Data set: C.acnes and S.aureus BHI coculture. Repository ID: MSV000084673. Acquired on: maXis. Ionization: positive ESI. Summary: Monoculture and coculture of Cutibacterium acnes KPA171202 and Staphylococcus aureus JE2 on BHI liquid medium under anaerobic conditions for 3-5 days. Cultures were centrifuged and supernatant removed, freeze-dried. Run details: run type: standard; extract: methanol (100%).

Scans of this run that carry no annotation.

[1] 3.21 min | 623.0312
269.9367: 4;
289.9425: 6;
291.9390: 4;
331.9535: 11;
351.9603: 8;
353.9558: 5;
373.9655: 4;
393.9702: 20;
395.9668: 4;
413.9774: 14;
415.9723: 13;
455.9881: 19;
457.9832: 7;
475.9939: 22;
477.9899: 36;
478.9885: 5;
540.0062: 98;
541.0092: 12;
558.0162: 36;
559.0176: 4;
623.0320: 100

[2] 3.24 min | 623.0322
269.9372: 4;
289.9431: 6;
290.9279: 4;
291.9386: 4;
331.9540: 11;
351.9594: 9;
373.9645: 4;
393.9706: 22;
395.9682: 4;
413.9773: 14;
415.9723: 13;
455.9873: 20;
457.9825: 7;
475.9934: 22;
477.9891: 35;
478.9873: 5;
540.0052: 94;
541.0100: 12;
558.0155: 34;
559.0187: 4;
623.0310: 100

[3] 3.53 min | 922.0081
136.0617: 5;
217.0346: 5;
301.1357: 7;
539.1458: 4;
622.0225: 11;
678.5038: 6;
789.9639: 5;
807.2237: 6;
922.0090: 100

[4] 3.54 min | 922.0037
136.0562: 5;
191.9096: 6;
622.0167: 12;
753.6690: 7;
773.6356: 5;
790.0110: 6;
804.8313: 5;
915.1599: 6;
922.0051: 100

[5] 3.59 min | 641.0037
114.1320: 32;
169.0495: 28;
175.1120: 32;
183.1185: 51;
227.1383: 30;
510.9539: 26;
602.0230: 100;
603.2681: 28

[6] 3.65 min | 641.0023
113.0840: 36;
158.0639: 46;
158.0867: 54;
174.9911: 32;
178.0393: 32;
216.1333: 33;
321.1279: 32;
462.8701: 34;
472.2515: 36;
504.8493: 36;
509.7967: 31;
538.9933: 31;
569.1456: 31;
602.0351: 100;
603.9354: 36;
622.0245: 53;
627.8416: 40;
641.0044: 36

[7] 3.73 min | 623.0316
269.9379: 4;
287.9476: 5;
289.9441: 6;
291.9390: 4;
331.9554: 11;
351.9600: 9;
353.9558: 4;
393.9702: 23;
413.9771: 14;
415.9721: 14;
455.9875: 20;
457.9830: 6;
475.9931: 23;
477.9892: 38;
540.0058: 100;
541.0079: 11;
558.0157: 34;
623.0306: 95

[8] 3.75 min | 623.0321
269.9359: 5;
287.9470: 5;
289.9422: 7;
290.9265: 4;
331.9524: 12;
351.9586: 10;
393.9706: 24;
395.9658: 4;
413.9757: 16;
415.9707: 14;
455.9861: 21;
457.9834: 6;
475.9921: 23;
477.9876: 39;
540.0048: 100;
541.0084: 12;
558.0160: 34;
623.0314: 100

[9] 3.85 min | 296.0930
102.9677: 6;
114.9730: 5;
167.9621: 5;
178.1256: 5;
184.9610: 8;
190.9597: 5;
201.0158: 7;
203.9355: 5;
222.1259: 5;
226.8962: 11;
230.1101: 5;
236.0701: 12;
237.0751: 8;
241.0709: 7;
249.1577: 7;
257.1554: 6;
258.9779: 12;
268.0593: 25;
268.0974: 13;
282.0517: 5;
294.2241: 7;
296.0919: 100

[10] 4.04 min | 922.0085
111.0446: 6;
141.0981: 7;
150.0955: 5;
152.0562: 7;
171.0734: 6;
201.9849: 9;
210.0603: 6;
212.1287: 6;
227.0991: 6;
270.1782: 7;
285.1259: 6;
301.1388: 14;
303.0841: 5;
399.4357: 6;
437.0431: 6;
738.2816: 7;
747.1381: 7;
749.6374: 5;
760.2076: 6;
811.1383: 7;
814.3208: 7;
834.3933: 6;
836.2227: 6;
909.8933: 8;
922.0091: 100

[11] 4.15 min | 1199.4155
186.0730: 9;
187.0821: 6;
189.0739: 12;
204.0874: 100;
205.0923: 8;
247.9972: 5;
314.0551: 5;
392.1474: 5;
393.1586: 5;
424.1413: 11;
442.1660: 6;
598.4718: 6;
622.0333: 8;
692.9183: 5;
697.4437: 5;
955.9063: 6;
1018.3992: 6;
1161.3628: 5;
1163.0883: 5;
1197.7520: 5

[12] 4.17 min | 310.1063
182.0544: 5;
210.0554: 9;
210.0939: 6;
238.0856: 100;
239.0871: 9;
282.0759: 19;
310.1090: 39
